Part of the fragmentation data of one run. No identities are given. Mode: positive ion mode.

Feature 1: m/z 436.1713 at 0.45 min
strong (>30%): 145.0504 163.0610 231.0849
medium (5-30%): 85.0300 127.0398 180.0878 226.1294 232.0884
weak (<5%): 205.0553 214.0610

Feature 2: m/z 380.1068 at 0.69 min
strong (>30%): 203.0530
medium (5-30%): 191.0395 200.0448
weak (<5%): 146.0266 155.0313 161.0297 170.0346 182.0341 204.0562 209.0488

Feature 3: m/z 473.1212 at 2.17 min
strong (>30%): 297.0516 315.0627
medium (5-30%): 84.9612 102.9680 195.0880 279.0405 298.0529 316.0631

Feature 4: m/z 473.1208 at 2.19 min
strong (>30%): 84.9614 297.0507 315.0627
medium (5-30%): 102.9708 195.0875 279.0369 298.0528 315.0181 316.0634

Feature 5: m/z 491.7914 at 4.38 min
strong (>30%): 89.0606 133.0888 144.0750 177.1131
medium (5-30%): 102.0863

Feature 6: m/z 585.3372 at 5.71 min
strong (>30%): 216.1241 371.2183 585.3401
medium (5-30%): 123.1185 159.0658 202.1084 217.1264 242.1403 324.2182 372.2255

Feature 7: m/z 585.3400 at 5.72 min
strong (>30%): 216.1241
medium (5-30%): 123.1183 159.0661 176.0940 217.1263 371.2175 585.3380
weak (<5%): 115.0404 202.1086 558.0182

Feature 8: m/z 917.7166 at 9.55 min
strong (>30%): 917.7216
medium (5-30%): 637.4794 915.7048
weak (<5%): 319.2243 598.4918 599.5056 601.5142 638.4885 780.5513 877.7305

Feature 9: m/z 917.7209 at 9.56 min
strong (>30%): 917.7191
medium (5-30%): 637.4792
weak (<5%): 261.2191 319.2315 597.4915 598.4939 617.5137 638.4847 878.7489 915.7095

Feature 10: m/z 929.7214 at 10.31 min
strong (>30%): 313.2195 649.4836
medium (5-30%): 311.2050 314.2222 337.2753 387.2559 599.5044 600.5046 647.4679 929.7309

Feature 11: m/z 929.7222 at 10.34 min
strong (>30%): 313.2199
medium (5-30%): 311.2048 314.2226 331.2292 337.2743 387.2567 599.5062 600.5065 649.4859 929.7284

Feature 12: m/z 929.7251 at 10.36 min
strong (>30%): 313.2197
medium (5-30%): 311.2042 314.2218 331.2320 337.2736 387.2575 599.5039 649.4882 650.4901 929.7286

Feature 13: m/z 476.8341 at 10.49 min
strong (>30%): 167.0718 193.0879 431.3589
medium (5-30%): 168.0759 207.1020

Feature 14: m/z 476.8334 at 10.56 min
strong (>30%): 167.0706 431.3543
medium (5-30%): 151.0779 165.0555 168.0766 193.0872 207.0995 217.1227 235.1354 432.3516

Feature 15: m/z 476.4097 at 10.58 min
strong (>30%): 167.0710 207.1027 431.3529 432.3553
medium (5-30%): 151.0745 165.0561 165.0934 168.0730 179.0726 193.0867

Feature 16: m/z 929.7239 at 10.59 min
strong (>30%): 313.2204
medium (5-30%): 314.2234 331.2308 337.2756 387.2563 599.5037 649.4838 650.4882 667.4963 929.7216

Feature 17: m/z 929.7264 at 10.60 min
strong (>30%): 313.2209
medium (5-30%): 314.2249 331.2312 337.2759 387.2566 599.5027 649.4861 650.4895 667.4926 929.7259

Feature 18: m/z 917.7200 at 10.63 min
strong (>30%): 917.7199
medium (5-30%): 319.2257 637.4746 877.7297
weak (<5%): 337.2772 597.4778 598.4858 599.4912 638.4858 878.7296

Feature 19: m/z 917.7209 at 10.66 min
strong (>30%): 917.7192
medium (5-30%): 319.2251 597.4878 637.4813 877.7261 878.7313
weak (<5%): 598.4933 599.5012 621.4861 638.4724

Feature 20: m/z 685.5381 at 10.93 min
strong (>30%): 685.5400
medium (5-30%): 383.3159 429.2919 575.5057 683.4329
weak (<5%): 408.3274 597.4714

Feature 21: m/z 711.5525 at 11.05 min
strong (>30%): 711.5538
medium (5-30%): 184.0743 383.3748 397.3759 407.3224 409.3351 429.3076 601.5181

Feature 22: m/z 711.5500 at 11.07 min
strong (>30%): 711.5550
medium (5-30%): 184.0742 429.2999
weak (<5%): 397.3813 409.3326 601.5142 623.5239 695.6782

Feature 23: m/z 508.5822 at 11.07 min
strong (>30%): 508.5823
medium (5-30%): 506.5291

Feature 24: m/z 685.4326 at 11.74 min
strong (>30%): 685.4358
weak (<5%): 683.4219

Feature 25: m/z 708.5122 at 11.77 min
strong (>30%): 495.2666 551.3291 552.3334 607.3898 608.3943 663.4542 664.4560
medium (5-30%): 439.2064 496.2694 609.4003

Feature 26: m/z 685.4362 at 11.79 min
strong (>30%): 685.4359
weak (<5%): 609.4011

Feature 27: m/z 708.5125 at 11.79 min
strong (>30%): 495.2673 551.3293 552.3345 607.3914 608.3956 663.4529 664.4581
medium (5-30%): 439.2036 496.2704 665.4601

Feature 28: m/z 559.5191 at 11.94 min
strong (>30%): 559.5164
medium (5-30%): 557.4401

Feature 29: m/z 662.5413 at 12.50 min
strong (>30%): 662.5414
medium (5-30%): 280.2682 298.2753 355.2795 383.3187 405.3027 551.5068 573.4845

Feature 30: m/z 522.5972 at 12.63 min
strong (>30%): 522.5981
medium (5-30%): 520.5824

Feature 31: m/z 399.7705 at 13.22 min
strong (>30%): 339.2221 357.2325
medium (5-30%): 86.0987 125.0014 163.0163 184.0706 313.2056 321.2139 331.2155 340.2249

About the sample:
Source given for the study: food metagenome
MS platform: maXis
Study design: Untargeted LC-MS/MS metabolomics of non-fermented liquid foods and beverages such as sauces, juices, milks and sodas, from the Global FoodOmics project. Samples are ethanol extracts of diverse food items, with blanks and a standard mix as controls.
Sample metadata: method: C18 RP-UHPLC, positive mode, maXis Impact; material: Soft_drink_cola_type; extract: ethanol
Dataset: GFOP - Food - Plate8 normalLQ
